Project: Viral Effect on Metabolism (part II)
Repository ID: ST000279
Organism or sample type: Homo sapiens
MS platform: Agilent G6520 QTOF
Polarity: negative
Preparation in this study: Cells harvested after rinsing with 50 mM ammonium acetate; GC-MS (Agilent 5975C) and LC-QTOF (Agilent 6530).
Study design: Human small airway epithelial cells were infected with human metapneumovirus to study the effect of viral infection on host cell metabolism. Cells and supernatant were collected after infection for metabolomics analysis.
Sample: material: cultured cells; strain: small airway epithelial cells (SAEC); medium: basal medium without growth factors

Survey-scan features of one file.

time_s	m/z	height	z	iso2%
1334	285.046	2.8e3	-	-
1334	260.919	1.4e3	-	-
1335	167.023	1.3e3	-	-
1335	318.884	1.0e3	-	-
1336	288.918	1.0e3	-	-
1338	264.951	3.3e3	-	-
1338	423.279	1.1e3	-	-
1338	166.974	1.0e3	-	-
1338	294.893	1.0e3	-	-
1340	173.076	1.2e3	-	-
1341	286.917	2.4e3	-	-
1341	176.981	1.1e3	-	-
1341	188.937	1.0e3	-	-
1343	364.237	1.3e3	-	-
1343	288.908	1.2e3	-	-
1344	247.057	2.7e3	-	-
1345	423.274	1.2e3	-	-
1347	234.923	1.9e3	-	-
1347	473.279	1.6e3	-	-
1347	167.025	1.2e3	-	-
1348	94.981	1.0e3	-	-
1349	227.201	1.2e3	-	-
1349	271.022	1.0e3	-	-
1351	254.906	1.1e3	-	-
1352	450.314	1.1e3	-	-
1353	123.034	1.1e3	-	-
1354	132.996	1.1e3	-	-
1355	271.029	1.2e3	-	-
1356	288.909	1.5e3	-	-
1358	198.955	1.7e3	-	-
1359	380.901	1.3e3	-	-
1359	196.904	1.2e3	-	-
1361	318.265	1.3e3	-	-
1365	312.984	1.4e3	-	-
1366	249.023	1.8e3	-	-
1366	414.869	1.3e3	-	-
1366	167.023	1.2e3	-	-
1367	196.993	9.7e2	-	-
1368	260.921	1.1e3	-	-
1370	318.261	1.3e3	-	-
1370	234.922	1.9e3	-	-
1370	227.202	1.0e3	-	-
1372	274.879	1.4e3	-	-
1374	461.288	9.9e2	-	-
1377	271.027	1.3e3	-	-
1377	272.883	9.9e2	-	-
1378	134.971	1.8e3	-	-
1379	435.290	1.1e3	-	-
1380	253.070	1.2e3	-	-
1380	227.203	1.1e3	-	-
1381	216.921	1.2e3	-	-
1381	297.029	1.0e3	-	-
1383	196.907	9.9e2	-	-
1384	358.879	2.0e3	-	-
1384	249.020	1.8e3	-	-
1384	205.052	1.0e3	-	-
1385	132.997	1.1e3	-	-
1387	263.038	1.2e3	-	-
1387	176.976	1.0e3	-	-
1388	441.869	9.7e2	-	-
1389	249.023	2.0e3	-	-
1392	435.281	1.3e3	-	-
1393	288.914	1.4e3	-	-
1393	364.889	1.1e3	-	-
1394	168.963	1.2e3	-	-
1396	271.024	1.3e3	-	-
1397	132.936	2.9e3	-	-
1398	209.068	1.5e3	-	-
1399	439.874	1.3e3	-	-
1400	435.288	1.2e3	-	-
1400	167.026	1.0e3	-	-
1403	121.130	1.4e3	-	-
1409	272.880	1.0e3	-	-
1410	276.222	1.1e3	-	-
1410	423.274	1.0e3	-	-
1410	441.871	9.8e2	-	-
1412	270.935	1.0e3	-	-
1412	271.080	1.0e3	-	-
1412	188.939	9.9e2	-	-
1412	432.265	9.8e2	-	-
1413	318.261	1.2e3	-	-
1413	255.024	1.1e3	-	-
1414	168.964	1.1e3	-	-
1415	176.974	1.1e3	-	-
1416	285.046	3.2e3	-	-
1416	370.867	1.5e3	-	-
1416	578.814	1.1e3	-	-
1418	271.028	1.4e3	-	-
1420	270.880	1.8e3	-	-
1420	196.907	1.2e3	-	-
1422	214.913	2.1e3	1	-
1422	253.065	9.6e2	-	-
1424	121.130	1.4e3	-	-
1424	137.938	1.2e3	-	-
1426	463.292	9.6e2	-	-
1428	435.284	1.3e3	-	-
1428	196.994	1.2e3	-	-
1430	132.996	1.1e3	-	-
1431	186.976	2.6e3	-	-
1431	456.831	1.7e3	-	-
1431	209.069	1.6e3	-	-
1431	205.054	9.8e2	-	-
1432	518.847	1.6e3	-	-
1432	380.902	1.5e3	-	-
1432	263.038	1.3e3	-	-
1432	254.906	1.2e3	-	-
1434	271.027	1.4e3	-	-
1434	255.024	1.2e3	-	-
1434	253.069	1.1e3	-	-
1435	605.996	1.1e3	-	-
1435	195.030	1.0e3	-	-
1436	609.350	9.9e2	-	-
1437	581.371	1.7e3	-	-
1437	297.027	1.1e3	-	-
1437	275.106	1.1e3	-	-
1437	188.938	1.1e3	-	-
1438	294.890	1.5e3	-	-
1440	254.904	1.5e3	-	-
1441	285.098	2.8e3	1	-
1443	318.887	1.4e3	-	-
1444	440.871	2.4e3	-	-
1444	209.067	1.7e3	-	-
1444	249.020	1.5e3	-	-
1445	288.908	2.0e3	-	-
1445	500.838	1.0e3	-	-
1446	259.921	2.0e3	-	-
1446	270.882	1.9e3	-	-
1446	263.041	1.1e3	-	-
1447	216.919	1.1e3	-	-
1448	253.069	1.2e3	-	-
1449	473.283	1.1e3	-	-
1451	448.266	1.0e3	-	-
1452	195.034	1.0e3	-	-
1454	176.977	1.3e3	-	-
1456	358.879	2.0e3	-	-
1457	263.037	1.4e3	-	-
1458	318.886	1.4e3	-	-
1458	473.279	1.2e3	1	-
1458	780.028	1.1e3	1	-
1460	271.027	1.6e3	-	-
1461	253.069	1.3e3	-	-
1461	461.289	1.1e3	-	-
1461	241.217	1.0e3	-	-
1463	311.901	1.2e3	-	-
1464	192.069	1.5e3	-	-
1464	380.903	1.3e3	-	-
1465	318.889	1.2e3	-	-
1466	249.023	2.0e3	-	-
1466	196.903	1.5e3	-	-
1467	192.903	2.6e3	-	-
1469	210.919	3.6e3	-	-
1469	288.912	1.9e3	-	-
1470	434.970	1.4e3	-	-
1470	957.973	1.2e3	-	-
1472	176.930	2.4e3	-	-
1473	535.807	1.0e3	-	-
1474	352.857	2.6e3	-	-
1474	414.872	2.6e3	1	-
1475	476.839	1.4e3	1	-
1476	473.277	1.1e3	-	-
1478	275.105	1.0e3	-	-
1479	338.896	3.0e3	-	-
1479	459.310	1.4e3	-	-
1481	380.902	1.5e3	-	-
1481	983.988	1.1e3	-	-
1481	227.201	1.1e3	-	-
1482	473.844	1.4e3	-	-
1482	345.013	1.2e3	-	-
1483	196.993	1.1e3	-	-
1485	186.977	2.1e3	-	-
1486	165.135	1.2e3	-	-
1486	476.331	1.1e3	-	-
1486	430.832	1.0e3	-	-
1486	176.979	1.0e3	-	-
1486	500.837	9.7e2	-	-
1488	397.864	2.4e3	-	-
1489	578.814	1.2e3	-	-
1489	132.997	1.0e3	-	-
1489	432.264	9.8e2	-	-
1491	270.880	1.9e3	-	-
1491	271.028	1.4e3	-	-
1491	260.917	1.4e3	-	-
1493	345.010	1.2e3	-	-
1494	209.068	1.7e3	-	-
1494	314.878	9.6e2	-	-
1495	254.905	1.5e3	-	-
1495	196.906	1.4e3	-	-
1496	214.911	1.9e3	1	-
1497	253.069	1.3e3	-	-
1497	609.349	1.2e3	-	-
1498	364.888	1.3e3	-	-
1499	168.965	1.3e3	-	-
1502	254.958	1.0e3	-	-
1506	435.285	1.1e3	-	-
1507	196.905	1.4e3	-	-
1509	247.057	3.2e3	-	-
1509	456.831	1.7e3	-	-
1510	216.918	9.8e2	-	-
1511	263.042	1.0e3	-	-
1511	167.024	1.0e3	-	-
1513	312.897	9.8e2	-	-
1514	254.904	1.4e3	-	-
1514	255.023	1.1e3	-	-
1515	196.993	1.1e3	-	-
1515	275.103	1.1e3	-	-
1515	132.996	1.1e3	-	-
1516	114.926	1.4e3	-	-
1516	253.066	1.2e3	-	-
1516	263.038	1.1e3	-	-
1517	260.919	1.6e3	-	-
1519	412.823	1.6e3	-	-
1519	430.833	1.2e3	1	-
1520	255.027	1.1e3	-	-
1522	249.021	2.1e3	-	-
1522	196.907	1.7e3	-	-
1522	176.978	1.0e3	-	-
1523	249.025	1.7e3	-	-
1523	254.907	1.3e3	-	-
1525	274.881	2.4e3	-	-
1525	116.999	1.0e3	-	-
1526	98.952	1.8e3	-	-
1526	435.279	1.4e3	-	-
1527	439.874	1.2e3	-	-
1527	325.023	1.1e3	-	-
1529	254.904	1.4e3	-	-
1529	204.913	1.1e3	-	-
1530	314.883	1.0e3	-	-
1531	196.991	1.1e3	-	-
1532	260.919	1.4e3	-	-
1532	473.280	1.1e3	-	-
1532	297.027	1.0e3	-	-
1533	255.024	1.3e3	-	-
1533	461.289	9.9e2	-	-
1536	270.882	1.4e3	-	-
1536	263.040	1.2e3	-	-
1536	476.333	1.1e3	-	-
1536	168.963	1.0e3	-	-
1537	94.981	1.1e3	-	-
1538	196.933	9.9e2	-	-
1539	475.841	1.7e3	-	-
1539	434.970	1.5e3	-	-
1540	271.028	1.7e3	-	-
1540	195.032	1.1e3	-	-
1542	398.862	1.8e3	-	-
1543	356.994	1.9e3	-	-
1545	395.867	2.1e3	-	-
1546	380.897	1.2e3	-	-
1551	534.808	1.9e3	-	-
1551	518.848	1.4e3	-	-
1551	196.904	1.4e3	-	-
1552	209.068	1.4e3	-	-
1553	253.071	1.5e3	-	-
1553	435.284	1.3e3	-	-
1553	168.966	1.1e3	-	-
1553	957.968	1.0e3	-	-
1554	380.902	1.4e3	-	-
1554	176.978	1.0e3	-	-
1555	582.363	9.8e2	-	-
1557	272.882	1.1e3	-	-
1558	247.054	2.4e3	-	-
1559	249.025	1.9e3	-	-
1559	255.023	1.3e3	-	-
1562	186.977	2.3e3	-	-
1562	476.839	1.3e3	-	-
1562	132.994	9.7e2	-	-
1563	435.288	1.1e3	-	-
1565	214.913	2.2e3	-	-
1565	476.330	1.1e3	-	-
1565	461.283	1.0e3	-	-
1566	370.868	2.4e3	-	-
1567	263.038	1.5e3	-	-
1567	253.069	1.4e3	-	-
1567	196.994	1.0e3	-	-
1569	435.281	1.1e3	-	-
1569	204.913	9.8e2	-	-
1570	214.915	1.8e3	-	-
1570	450.313	9.8e2	-	-
1571	272.883	1.1e3	-	-
1573	364.888	1.4e3	-	-
1573	253.066	1.2e3	1	-
1573	176.978	1.2e3	-	-
1573	494.937	1.1e3	-	-
1574	196.908	1.4e3	-	-
1574	270.932	1.1e3	-	-
1576	440.871	2.2e3	-	-
1576	254.906	1.5e3	-	-
1576	312.901	1.3e3	-	-
1576	254.956	1.1e3	-	-
1577	297.029	9.7e2	-	-
1578	270.881	1.8e3	-	-
1580	234.922	3.1e3	-	-
1582	1034.986	2.5e3	-	-
1582	288.911	2.0e3	-	-
1582	318.887	1.4e3	-	-
1583	257.924	2.5e3	-	-
1583	473.847	9.9e2	-	-
1584	461.284	1.1e3	-	-
1584	312.897	1.0e3	-	-
1585	294.890	2.0e3	-	-
1585	196.904	1.5e3	-	-
1585	430.838	1.0e3	-	-
1586	186.975	3.0e3	-	-
1586	214.914	2.2e3	-	-
1586	325.024	1.4e3	-	-
1586	165.135	1.1e3	-	-
1587	195.033	1.1e3	-	-
1588	293.890	2.3e3	-	-
1590	337.234	3.6e3	-	-
1590	253.217	2.7e3	-	-
1591	983.996	2.8e3	-	-
1591	281.249	2.2e3	-	-
1591	1062.018	1.4e3	-	-
1591	119.136	1.3e3	-	-
1591	325.183	1.1e3	-	-
1591	269.247	1.0e3	-	-
1592	783.441	1.1e3	-	-
1593	347.010	1.6e3	-	-
1593	307.011	1.2e3	-	-
1593	940.001	1.1e3	-	-
1593	255.021	9.9e2	-	-
1594	305.024	1.3e3	-	-
1594	463.286	1.2e3	-	-
1594	380.906	1.0e3	-	-
1595	137.936	1.9e3	-	-
1595	132.994	1.1e3	-	-
1595	783.438	1.0e3	1	-
1596	253.068	1.8e3	-	-
1596	176.979	9.8e2	-	-
1597	210.918	2.8e3	-	-
1598	436.284	1.1e3	-	-
1598	286.049	1.0e3	-	-
1598	487.271	9.8e2	-	-
1599	330.996	1.7e3	-	-
1600	297.207	1.3e3	-	-
1600	773.467	1.0e3	1	-
1600	361.193	9.8e2	-	-
1601	168.964	1.4e3	-	-
1601	775.429	1.2e3	1	-
1601	584.327	9.9e2	-	-
1602	276.223	2.6e3	-	-
1602	339.034	1.7e3	-	-
1602	406.247	1.4e3	-	-
1602	502.347	1.3e3	-	-
1603	315.253	3.2e3	-	-
1603	610.348	1.7e3	-	-
1603	338.897	1.4e3	-	-
1603	345.086	1.1e3	-	-
1604	599.378	2.6e3	-	-
1604	423.275	2.4e3	-	-
1604	304.171	1.8e3	-	-
1604	608.382	1.8e3	-	-
1604	487.280	1.5e3	-	-
1604	420.259	1.3e3	-	-
1604	485.260	1.1e3	-	-
1605	271.030	2.7e3	-	-
1605	392.241	1.2e3	-	-
1605	278.158	1.1e3	-	-
1605	235.111	1.0e3	-	-
1605	112.986	1.0e3	-	-
1606	755.458	1.8e3	-	-
1606	445.288	1.4e3	-	-
1606	287.220	1.1e3	-	-
1606	571.238	1.1e3	-	-
1607	450.313	3.0e3	-	-
1607	230.988	2.9e3	-	-
1607	312.987	2.4e3	-	-
1607	389.267	1.2e3	-	-
1607	627.362	1.0e3	-	-
1608	591.335	3.4e3	-	-
1608	347.212	1.9e3	-	-
1608	192.070	1.6e3	-	-
1608	624.403	1.6e3	-	-
1608	418.255	1.4e3	-	-
1608	462.290	1.4e3	-	-
1608	757.427	1.3e3	-	-
1608	563.354	1.2e3	-	-
1608	517.280	1.1e3	-	-
1608	621.353	1.1e3	-	-
1608	490.300	1.0e3	-	-
1609	475.300	2.2e3	-	-
1609	477.331	1.9e3	-	-
1609	565.322	1.9e3	-	-
1609	415.278	1.5e3	-	-
1609	271.078	1.3e3	-	-
1609	287.224	1.3e3	-	-
1609	1008.019	1.3e3	-	-
1609	207.200	1.1e3	-	-
1609	345.090	1.1e3	-	-
1609	451.311	1.1e3	-	-
1609	383.121	1.1e3	-	-
1609	637.355	1.1e3	-	-
1610	318.262	3.0e3	-	-
1610	1120.133	2.6e3	-	-
1610	364.238	2.5e3	-	-
1610	419.268	1.6e3	-	-
1610	462.298	1.6e3	-	-
1610	436.284	1.5e3	-	-
1610	756.459	1.0e3	-	-
1610	478.314	1.0e3	-	-
1610	464.295	9.8e2	-	-
